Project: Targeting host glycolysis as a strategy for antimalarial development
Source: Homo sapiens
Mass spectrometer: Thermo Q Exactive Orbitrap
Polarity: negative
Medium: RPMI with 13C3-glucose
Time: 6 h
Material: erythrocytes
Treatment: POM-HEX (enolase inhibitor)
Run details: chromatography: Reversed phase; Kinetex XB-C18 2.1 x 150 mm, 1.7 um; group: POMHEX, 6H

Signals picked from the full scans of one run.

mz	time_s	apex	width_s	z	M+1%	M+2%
335.068	71	4.5e6	3	1	11	9
88.039	71	9.6e5	3	-	-	-
79.956	71	9.5e5	3	-	-	-
513.145	71	9.4e5	3	-	-	-
417.071	71	7.3e5	3	-	-	-
130.061	71	4.5e5	3	-	-	-
238.993	71	3.9e5	18	-	-	-
336.970	71	3.6e5	9	-	-	-
320.996	71	3.4e5	9	-	-	-
433.044	71	3.0e5	3	-	-	-
79.955	71	2.7e5	3	-	-	-
475.189	71	2.6e5	3	-	-	-
254.967	71	1.9e5	9	-	-	-
434.947	71	1.6e5	3	-	-	-
352.944	71	1.4e5	4	-	-	-
571.104	71	1.4e5	4	-	-	-
188.019	71	1.4e5	3	-	-	-
426.877	71	6.2e4	3	-	-	-
94.979	72	2.6e6	2	-	-	-
114.054	72	1.0e6	3	-	-	-
116.070	72	4.1e6	2	-	-	-
256.059	72	3.8e5	3	-	-	-
174.029	72	2.9e5	2	-	-	-
310.114	72	1.8e5	3	-	-	-
173.103	72	1.6e5	19	-	-	-
258.056	72	1.3e5	2	-	-	-
89.026	72	1.1e5	10	-	-	-
446.909	72	9.5e4	7	-	-	-
200.031	72	7.0e4	5	-	-	-
259.022	72	4.6e4	26	-	-	-
130.086	73	1.2e7	3	1	6	-
60.015	73	4.5e6	19	-	-	-
92.926	73	4.2e6	3	-	-	-
180.065	73	1.9e6	3	-	-	-
221.121	73	1.8e6	7	1	9	3
239.077	73	1.1e6	9	-	-	-
138.054	73	8.8e5	3	-	-	-
154.061	73	8.7e5	9	-	-	-
188.045	73	8.5e5	3	-	-	-
148.042	73	7.4e5	3	-	-	-
212.089	73	6.8e5	3	-	-	-
198.074	73	6.1e5	3	-	-	-
410.221	73	6.0e5	2	1	20	27
464.276	73	5.9e5	2	1	26	-
374.244	73	5.8e5	3	1	21	-
204.019	73	5.1e5	3	-	-	-
275.054	73	5.0e5	3	-	-	-
313.160	73	4.3e5	3	-	-	-
228.064	73	4.2e5	3	-	-	-
612.342	73	4.1e5	2	1	25	-
310.150	73	3.8e5	3	-	-	-
368.982	73	3.7e5	9	-	-	-
384.956	73	3.1e5	7	-	-	-
214.048	73	2.9e5	3	-	-	-
434.265	73	2.7e5	3	1	25	-
300.748	73	2.7e5	7	-	-	-
386.953	73	2.6e5	7	-	-	-
444.911	73	2.5e5	4	-	-	-
353.048	73	2.5e5	3	-	-	-
190.042	73	2.4e5	2	-	-	-
299.098	73	2.3e5	4	-	-	-
370.979	73	2.3e5	9	-	-	-
206.016	73	1.9e5	2	-	-	-
302.984	73	1.9e5	7	-	-	-
242.790	73	1.8e5	9	-	-	-
277.051	73	1.7e5	3	-	-	-
318.719	73	1.7e5	6	-	-	-
442.914	73	1.7e5	5	-	-	-
104.033	73	1.7e5	6	-	-	-
207.105	73	1.7e5	6	-	-	-
298.751	73	1.4e5	9	-	-	-
225.007	73	1.4e5	2	-	-	-
240.793	73	1.4e5	6	-	-	-
182.044	73	1.4e5	2	-	-	-
152.882	73	1.3e5	7	-	-	-
338.961	73	1.3e5	3	-	-	-
314.725	73	1.3e5	5	-	-	-
134.046	73	1.3e5	5	-	-	-
502.870	73	1.3e5	4	-	-	-
285.082	73	1.2e5	3	-	-	-
428.937	73	1.2e5	6	-	-	-
460.886	73	1.2e5	7	-	-	-
332.696	73	1.1e5	3	-	-	-
329.109	73	1.1e5	3	-	-	-
373.024	73	1.0e5	14	-	-	-
467.286	73	9.9e4	3	-	-	-
458.889	73	9.8e4	5	-	-	-
355.005	73	9.7e4	7	-	-	-
518.844	73	9.5e4	7	-	-	-
286.771	73	8.9e4	9	-	-	-
334.694	73	8.2e4	6	-	-	-
256.766	73	7.8e4	6	-	-	-
357.050	73	7.7e4	15	-	-	-
500.873	73	7.4e4	5	-	-	-
320.717	73	6.8e4	7	-	-	-
372.976	73	6.7e4	7	-	-	-
186.828	73	6.6e4	5	-	-	-
388.950	73	6.4e4	8	-	-	-
305.068	73	5.9e4	9	-	-	-
516.847	73	5.9e4	6	-	-	-
304.743	73	5.9e4	7	-	-	-
576.803	73	5.3e4	9	-	-	-
462.883	73	5.2e4	6	-	-	-
119.945	73	5.1e4	11	-	-	-
282.808	73	4.9e4	7	-	-	-
165.966	73	4.0e4	11	-	-	-
94.923	74	2.7e6	11	-	-	-
96.920	74	4.3e5	11	-	-	-
316.722	74	2.2e5	9	-	-	-
302.745	74	1.6e5	7	-	-	-
353.008	74	1.2e5	9	-	-	-
426.940	74	1.2e5	5	-	-	-
284.774	74	1.1e5	10	-	-	-
244.787	74	9.4e4	9	-	-	-
224.818	74	7.9e4	9	-	-	-
172.898	74	7.4e4	9	-	-	-
282.777	74	7.3e4	5	-	-	-
260.761	74	6.8e4	6	-	-	-
163.839	74	6.4e4	9	-	-	-
190.904	74	5.8e4	11	-	-	-
374.681	74	5.7e4	5	-	-	-
340.767	74	5.6e4	9	-	-	-
430.982	74	4.8e4	11	-	-	-
89.023	74	1.3e7	3	-	-	-
170.901	74	2.0e5	11	-	-	-
226.816	74	1.2e5	9	-	-	-
128.891	74	1.2e5	9	-	-	-
165.836	74	6.3e4	9	-	-	-
164.956	74	5.0e4	9	-	-	-
326.790	74	4.3e4	3	-	-	-
350.796	74	3.3e4	5	-	-	-
96.968	75	2.6e6	18	-	-	-
115.919	75	7.0e5	7	-	-	-
78.957	75	6.3e5	26	-	-	-
131.081	75	5.3e5	19	-	-	-
154.927	75	2.2e5	13	-	-	-
145.097	75	1.6e5	18	-	-	-
150.885	75	1.0e5	11	-	-	-
258.984	75	7.9e4	12	-	-	-
132.922	75	7.5e4	7	-	-	-
189.040	75	7.3e4	17	-	-	-
177.980	75	6.4e4	9	-	-	-
248.863	75	6.2e4	9	-	-	-
164.961	75	5.5e4	9	-	-	-
354.911	75	5.3e4	6	-	-	-
100.932	75	5.1e4	5	-	-	-
258.892	75	4.8e4	6	-	-	-
165.039	75	4.4e4	7	-	-	-
314.905	75	4.4e4	10	-	-	-
113.925	75	4.3e4	6	-	-	-
154.879	75	4.1e4	7	-	-	-
180.930	75	3.9e4	5	-	-	-
206.878	75	3.8e4	10	-	-	-
232.920	75	3.4e4	3	-	-	-
356.908	75	3.4e4	3	-	-	-
141.015	76	1.2e7	18	1	4	1
156.989	76	5.8e6	18	-	-	-
61.016	76	1.2e6	20	-	-	-
158.988	76	4.6e5	18	-	-	-
113.023	76	2.7e5	5	-	-	-
130.943	76	1.8e5	7	-	-	-
60.016	76	1.8e5	18	-	-	-
269.012	76	8.8e4	15	-	-	-
229.059	76	5.0e4	7	-	-	-
133.040	76	4.5e4	12	-	-	-
322.796	76	4.0e4	8	-	-	-
358.866	76	3.9e4	4	-	-	-
446.814	76	3.7e4	6	-	-	-
123.055	76	3.4e4	4	-	-	-
426.876	76	3.2e4	9	-	-	-
164.070	77	1.8e5	12	-	-	-
162.964	77	1.2e5	11	-	-	-
116.919	77	8.2e4	8	-	-	-
188.009	77	6.6e4	18	-	-	-
176.980	78	5.1e5	12	-	-	-
157.993	78	2.6e5	19	-	-	-
152.935	78	2.2e5	10	-	-	-
178.977	78	2.1e5	11	-	-	-
154.932	78	1.9e5	10	-	-	-
202.028	78	5.0e4	6	-	-	-
290.861	78	4.5e4	15	-	-	-
274.958	78	4.1e4	12	-	-	-
110.924	78	3.8e4	5	-	-	-
156.930	78	4.5e4	9	-	-	-
211.928	79	3.9e4	19	-	-	-
136.941	79	3.2e4	7	-	-	-
134.893	80	1.4e5	5	-	-	-
130.888	80	1.4e5	9	-	-	-
158.938	80	7.8e4	9	-	-	-
136.890	80	4.4e4	3	-	-	-
161.011	81	4.1e4	9	-	-	-
147.029	81	2.1e4	14	-	-	-
113.023	82	2.0e5	3	-	-	-
450.986	82	2.7e4	4	-	-	-
321.090	82	2.4e4	5	-	-	-
104.034	82	1.0e5	3	-	-	-
60.018	82	6.8e4	3	-	-	-
183.068	82	3.6e4	3	-	-	-
364.939	82	3.1e4	4	-	-	-
156.983	82	2.9e4	8	-	-	-
